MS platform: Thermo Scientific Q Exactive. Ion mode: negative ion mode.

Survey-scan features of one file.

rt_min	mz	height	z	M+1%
13.29	132.982	1.8e5	-	-
13.29	181.009	1.7e5	-	-
13.29	299.006	1.7e5	-	-
13.29	256.995	1.6e5	-	-
13.29	246.981	1.4e5	-	-
13.29	234.976	1.2e5	-	-
13.29	140.964	9.8e4	-	-
13.29	283.028	8.9e4	-	-
13.29	381.009	7.6e4	-	-
13.29	365.031	5.5e4	-	-
13.29	322.967	4.3e4	-	-
13.34	232.979	8.1e4	-	-
13.37	218.006	1.9e5	-	-
13.37	313.931	1.0e5	-	-
13.37	141.070	9.9e4	-	-
13.37	220.996	5.3e4	-	-
13.37	186.052	4.3e4	-	-
13.37	245.997	4.1e4	-	-
13.39	118.010	2.9e5	-	-
13.39	145.050	2.7e5	-	-
13.39	88.040	1.9e5	-	-
13.39	222.036	1.2e5	-	-
13.39	358.043	6.9e4	-	-
13.39	122.025	5.6e4	-	-
13.39	417.080	5.5e4	-	-
13.39	298.022	5.2e4	-	-
13.39	342.065	4.0e4	-	-
13.39	236.971	4.0e4	-	-
13.41	282.057	1.1e5	-	-
13.41	140.963	8.6e4	-	-
13.41	250.981	8.5e4	-	-
13.41	275.056	8.3e4	-	-
13.41	202.033	6.6e4	-	-
13.41	145.062	6.6e4	-	-
13.41	116.035	6.4e4	-	-
13.41	422.113	5.1e4	-	-
13.41	303.055	4.9e4	-	-
13.41	252.978	4.3e4	-	-
13.44	201.071	1.6e5	-	-
13.44	176.009	1.6e5	-	-
13.44	276.040	1.6e5	-	-
13.44	281.073	1.5e5	-	-
13.44	341.094	1.2e5	-	-
13.44	335.077	8.3e4	-	-
13.44	319.100	7.4e4	-	-
13.44	221.030	7.1e4	-	-
13.44	317.129	6.3e4	-	-
13.44	275.065	5.2e4	-	-
13.44	178.006	4.8e4	-	-
13.44	74.988	4.4e4	-	-
13.44	148.906	4.2e4	-	-
13.44	476.117	4.1e4	-	-
13.46	127.897	2.9e5	-	-
13.46	202.026	1.6e5	-	-
13.46	216.019	1.5e5	-	-
13.46	400.131	1.4e5	-	-
13.46	294.013	1.3e5	-	-
13.46	398.123	1.1e5	-	-
13.46	356.171	6.7e4	-	-
13.46	256.086	5.4e4	-	-
13.46	302.119	5.3e4	-	-
13.46	127.040	5.2e4	-	-
13.46	425.123	4.4e4	-	-
13.49	147.946	1.7e5	-	-
13.49	303.131	1.5e5	-	-
13.49	376.110	9.8e4	-	-
13.49	237.109	9.6e4	-	-
13.49	174.008	8.8e4	-	-
13.49	100.004	7.8e4	-	-
13.49	316.052	7.1e4	-	-
13.49	260.062	7.1e4	-	-
13.49	446.119	5.8e4	-	-
13.49	427.164	4.8e4	-	-
13.49	159.085	4.3e4	-	-
13.49	368.127	4.1e4	-	-
13.51	77.015	2.3e5	-	-
13.51	385.131	1.6e5	-	-
13.51	304.052	1.4e5	-	-
13.51	350.122	1.3e5	-	-
13.51	162.068	1.3e5	-	-
13.51	285.120	1.2e5	-	-
13.51	146.908	9.5e4	-	-
13.51	349.119	6.0e4	-	-
13.51	441.193	4.9e4	-	-
13.53	125.899	4.3e5	-	-
13.53	94.972	1.1e5	-	-
13.53	293.028	4.9e4	-	-
13.53	100.040	4.8e4	-	-
13.53	327.061	4.1e4	-	-
13.56	305.079	2.7e5	1	11
13.56	249.016	1.9e5	-	-
13.56	217.836	9.5e4	-	-
13.56	394.114	6.2e4	-	-
13.56	212.835	5.5e4	-	-
13.56	201.057	5.1e4	-	-
13.58	120.055	2.4e5	-	-
13.58	215.837	2.1e5	-	-
13.58	246.042	1.3e5	-	-
13.58	338.004	1.3e5	-	-
13.58	293.016	1.1e5	-	-
13.58	369.993	6.1e4	-	-
13.58	214.833	4.5e4	-	-
13.58	161.045	4.2e4	-	-
13.60	118.010	4.1e5	-	-
13.60	160.025	1.5e5	-	-
13.60	182.009	9.9e4	-	-
13.60	114.019	8.3e4	-	-
13.60	116.035	7.5e4	-	-
13.60	232.924	6.0e4	-	-
13.60	157.050	5.8e4	-	-
13.60	332.111	5.5e4	-	-
13.63	158.043	1.2e5	-	-
13.63	247.990	1.1e5	-	-
13.63	94.030	9.5e4	-	-
13.63	214.039	7.5e4	-	-
13.65	195.088	3.4e5	-	-
13.65	196.994	2.7e5	-	-
13.65	76.012	7.8e4	-	-
13.65	199.055	5.6e4	-	-
13.65	147.030	5.5e4	-	-
13.68	286.102	2.1e5	-	-
13.68	334.177	2.0e5	1	15
13.68	208.934	1.3e5	-	-
13.68	156.028	6.5e4	-	-
13.68	210.931	5.3e4	-	-
13.68	103.957	5.1e4	-	-
13.70	227.065	1.4e5	-	-
13.70	224.165	7.7e4	-	-
13.70	319.027	7.2e4	-	-
13.70	472.207	6.4e4	-	-
13.70	193.035	6.1e4	-	-
13.70	167.044	5.9e4	-	-
13.70	196.073	5.4e4	-	-
13.70	331.145	5.4e4	-	-
13.72	272.108	3.5e5	-	-
13.72	127.051	2.5e5	-	-
13.72	230.039	1.7e5	-	-
13.72	155.976	1.3e5	-	-
13.75	102.056	3.2e5	-	-
13.75	217.976	2.2e5	-	-
13.75	173.986	1.7e5	-	-
13.75	242.098	1.6e5	-	-
13.75	168.028	1.3e5	-	-
13.75	74.004	1.2e5	-	-
13.75	287.086	7.6e4	-	-
13.75	309.068	6.5e4	-	-
13.75	122.025	6.4e4	-	-
13.75	228.049	4.5e4	-	-
13.75	314.097	4.0e4	-	-
13.77	118.010	2.0e5	-	-
13.77	74.045	8.6e4	-	-
13.77	231.023	5.5e4	-	-
13.79	118.091	1.9e5	-	-
13.82	104.069	1.9e5	-	-
13.82	462.114	1.4e5	-	-
13.82	136.892	8.4e4	-	-
13.82	159.023	7.7e4	-	-
13.82	117.056	7.5e4	-	-
13.82	141.071	7.0e4	-	-
13.82	272.086	7.0e4	-	-
13.82	144.030	4.3e4	-	-
13.82	273.070	4.2e4	-	-
13.84	245.075	4.1e5	-	-
13.84	290.119	3.0e5	-	-
13.84	100.933	1.9e5	-	-
13.84	116.968	1.3e5	-	-
13.84	279.000	7.2e4	-	-
13.84	279.997	6.0e4	-	-
13.84	327.079	4.3e4	-	-
13.87	316.116	3.3e5	-	-
13.87	77.015	2.4e5	-	-
13.87	285.001	1.7e5	-	-
13.87	234.958	1.2e5	-	-
13.87	242.080	8.9e4	-	-
13.87	128.045	5.7e4	-	-
13.87	161.994	5.7e4	-	-
13.87	268.041	5.2e4	-	-
13.87	322.175	4.1e4	-	-
13.89	189.013	4.4e5	-	-
13.89	237.953	3.4e5	-	-
13.89	320.047	2.9e5	-	-
13.89	159.970	2.3e5	-	-
13.89	458.191	1.1e5	-	-
13.89	262.024	5.8e4	-	-
13.89	356.977	5.8e4	-	-
13.89	389.126	5.4e4	-	-
13.89	243.953	5.1e4	-	-
13.89	267.057	4.8e4	-	-
13.89	105.032	4.3e4	-	-
13.91	231.060	3.8e5	-	-
13.91	314.930	3.7e5	1	16
13.91	186.038	3.4e5	-	-
13.91	214.048	2.1e5	-	-
13.91	116.888	1.4e5	-	-
13.91	208.020	8.3e4	-	-
13.91	415.141	6.9e4	-	-
13.91	355.978	5.9e4	-	-
13.91	471.084	5.8e4	-	-
13.91	202.003	5.7e4	-	-
13.91	253.042	5.5e4	-	-
13.91	216.033	4.6e4	-	-
13.91	201.906	4.0e4	-	-
13.94	203.960	2.2e5	-	-
13.94	116.921	1.9e5	-	-
13.94	116.969	1.4e5	-	-
13.94	284.919	1.1e5	-	-
13.94	177.903	5.7e4	-	-
13.96	273.883	3.4e5	1	10
13.96	196.902	3.1e5	-	-
13.96	223.984	2.4e5	-	-
13.96	196.904	1.4e5	-	-
13.96	238.000	1.2e5	-	-
13.96	113.926	1.1e5	-	-
13.96	274.880	8.7e4	-	-
13.96	270.889	6.9e4	-	-
13.96	75.029	4.8e4	-	-
13.98	238.891	1.3e5	-	-
13.98	134.945	8.5e4	-	-
13.98	283.043	7.8e4	-	-
13.98	358.841	7.5e4	-	-
13.98	122.024	6.7e4	-	-
14.01	336.859	3.2e5	-	-
14.01	178.963	2.2e5	-	-
14.01	118.942	1.9e5	-	-
14.01	175.937	1.2e5	-	-
14.01	131.071	8.4e4	-	-
14.01	171.910	7.4e4	-	-
14.01	112.999	4.8e4	-	-
14.01	318.149	4.7e4	-	-
14.03	257.845	4.1e5	-	-
14.03	88.988	3.3e5	-	-
14.03	314.877	3.0e5	-	-
14.03	92.975	2.8e5	-	-
14.03	79.957	2.5e5	-	-
14.03	276.842	2.1e5	-	-
14.03	254.894	2.0e5	-	-
14.03	176.917	1.5e5	-	-
14.03	330.842	1.4e5	-	-
14.03	180.883	1.4e5	-	-
14.03	292.895	1.3e5	-	-
14.03	218.905	1.3e5	-	-
14.03	198.883	1.2e5	-	-
14.03	274.862	1.2e5	-	-
14.03	157.087	1.1e5	-	-
14.03	254.949	1.1e5	-	-
14.03	236.883	1.0e5	-	-
14.03	248.973	7.9e4	-	-
14.03	492.879	7.8e4	-	-
14.03	177.888	7.4e4	-	-
14.03	98.924	7.0e4	-	-
14.03	178.950	6.3e4	-	-
14.03	412.844	6.1e4	-	-
14.03	434.826	5.8e4	-	-
14.03	470.897	5.6e4	-	-
14.03	198.919	5.6e4	-	-
14.03	98.987	5.3e4	-	-
14.03	314.865	4.8e4	-	-
14.03	137.035	4.7e4	-	-
14.03	409.001	4.1e4	-	-
14.05	143.915	3.5e5	-	-
14.05	166.014	2.0e5	-	-
14.05	116.888	1.9e5	-	-
14.05	198.881	1.8e5	-	-
14.05	134.844	1.3e5	-	-
14.05	85.999	1.2e5	-	-
14.05	261.838	1.0e5	-	-
14.05	122.025	8.5e4	-	-
14.05	176.933	6.7e4	-	-
14.05	180.890	4.5e4	-	-
14.05	176.941	4.1e4	-	-
14.08	320.827	2.1e5	-	-
14.08	133.014	2.0e5	-	-
14.08	318.827	1.5e5	-	-
14.08	317.828	1.5e5	-	-
14.08	314.829	1.2e5	-	-
14.08	316.827	7.2e4	-	-
14.08	319.828	7.2e4	-	-
14.08	173.009	5.9e4	-	-
14.08	116.043	4.9e4	-	-
14.10	270.925	3.7e5	-	-
14.10	451.116	2.2e5	-	-
14.10	312.855	1.7e5	-	-
14.10	292.837	1.4e5	-	-
14.10	306.857	1.3e5	-	-
14.10	310.855	1.2e5	-	-
14.10	254.910	1.2e5	-	-
14.10	398.805	1.1e5	-	-
14.10	159.893	1.1e5	-	-
14.10	309.856	1.0e5	-	-
14.10	372.808	9.2e4	-	-
14.10	322.829	9.1e4	-	-
14.10	227.830	8.2e4	-	-
14.10	311.856	6.9e4	-	-
14.10	340.065	5.5e4	-	-
14.13	217.854	3.3e5	-	-
14.13	218.942	3.2e5	-	-
14.13	274.879	2.4e5	-	-
14.13	214.859	1.7e5	-	-
14.13	350.860	1.3e5	-	-
14.13	270.889	1.2e5	-	-
14.13	336.878	9.7e4	-	-
14.13	340.796	7.9e4	-	-
14.13	132.030	7.1e4	-	-
14.13	178.844	6.6e4	-	-
14.13	218.852	6.1e4	-	-
14.13	180.842	6.0e4	-	-
14.13	162.913	4.9e4	-	-
14.13	219.942	4.5e4	-	-
14.13	181.937	4.3e4	-	-
14.15	240.871	4.1e5	-	-
14.15	235.953	4.1e5	-	-
14.15	118.927	3.8e5	-	-
14.15	238.870	2.7e5	-	-
14.15	196.904	2.6e5	-	-
14.15	162.893	2.5e5	-	-
14.15	237.871	2.4e5	-	-
14.15	234.872	2.2e5	-	-
14.15	159.970	2.1e5	-	-
14.15	217.976	2.0e5	-	-
14.15	285.001	1.8e5	-	-
14.15	160.892	1.7e5	-	-
14.15	159.894	1.7e5	-	-
14.15	100.933	1.7e5	-	-
14.15	234.958	1.7e5	-	-
14.15	203.960	1.5e5	-	-
14.15	242.873	1.4e5	-	-
14.15	156.895	1.4e5	-	-
14.15	239.871	1.3e5	-	-
14.15	284.919	1.2e5	-	-
14.15	161.894	1.2e5	-	-
14.15	164.895	1.2e5	-	-
14.15	176.895	1.2e5	-	-
14.15	100.926	1.2e5	-	-
14.15	158.893	1.1e5	-	-
14.15	193.911	9.2e4	-	-
14.15	138.890	9.1e4	-	-
14.15	113.926	8.9e4	-	-
14.15	356.977	7.8e4	-	-
14.15	232.883	7.7e4	-	-
14.15	177.903	7.6e4	-	-
14.15	97.931	6.4e4	-	-
14.15	204.904	5.3e4	-	-
14.17	278.000	2.9e5	-	-
14.17	132.923	2.8e5	-	-
14.17	146.966	1.9e5	-	-
14.17	248.072	1.6e5	-	-
14.17	416.145	1.2e5	-	-
14.17	158.993	1.1e5	-	-
14.17	320.047	9.4e4	-	-
14.17	150.889	5.9e4	-	-
14.17	292.016	5.2e4	-	-
14.20	215.033	1.9e5	-	-
14.20	189.013	1.8e5	-	-
14.20	231.060	8.9e4	-	-
14.20	159.023	8.9e4	-	-
14.20	203.028	7.3e4	-	-
14.20	359.125	6.6e4	-	-
14.20	245.075	6.2e4	-	-
14.20	216.033	5.7e4	-	-
14.20	217.029	5.2e4	-	-
14.20	276.874	5.2e4	-	-
14.20	183.102	4.1e4	-	-
14.22	161.045	3.2e5	-	-
14.22	286.177	3.0e5	1	15
14.22	157.053	1.9e5	-	-
14.22	87.009	1.6e5	-	-
14.22	169.087	8.1e4	-	-
14.22	104.002	6.7e4	-	-
14.22	125.024	6.0e4	-	-
14.24	290.119	2.5e5	-	-
14.24	304.134	1.8e5	-	-
14.24	99.971	5.3e4	-	-
14.24	200.892	4.9e4	-	-
14.27	204.986	2.1e5	-	-
14.27	261.049	1.8e5	-	-
14.27	247.034	1.7e5	-	-
14.27	275.065	5.3e4	-	-
14.29	219.002	1.5e5	-	-
14.29	198.897	1.5e5	-	-
14.29	472.207	1.4e5	-	-
14.29	407.089	1.0e5	-	-
14.29	280.043	6.8e4	-	-
14.31	458.191	1.7e5	-	-
14.31	412.167	1.4e5	-	-
14.31	229.093	1.2e5	-	-
14.31	314.980	8.5e4	-	-
14.31	203.991	7.4e4	-	-
14.31	214.905	5.0e4	-	-
14.31	324.133	4.5e4	-	-
14.34	236.861	4.0e5	-	-
14.34	352.146	1.7e5	-	-
14.34	174.934	1.4e5	-	-
14.34	238.994	1.4e5	-	-
14.34	157.013	7.0e4	-	-
14.34	229.009	7.0e4	-	-
14.34	158.057	6.4e4	-	-
14.34	143.978	5.9e4	-	-
14.34	239.968	5.2e4	-	-
14.34	396.838	5.1e4	-	-
14.34	450.122	4.1e4	-	-
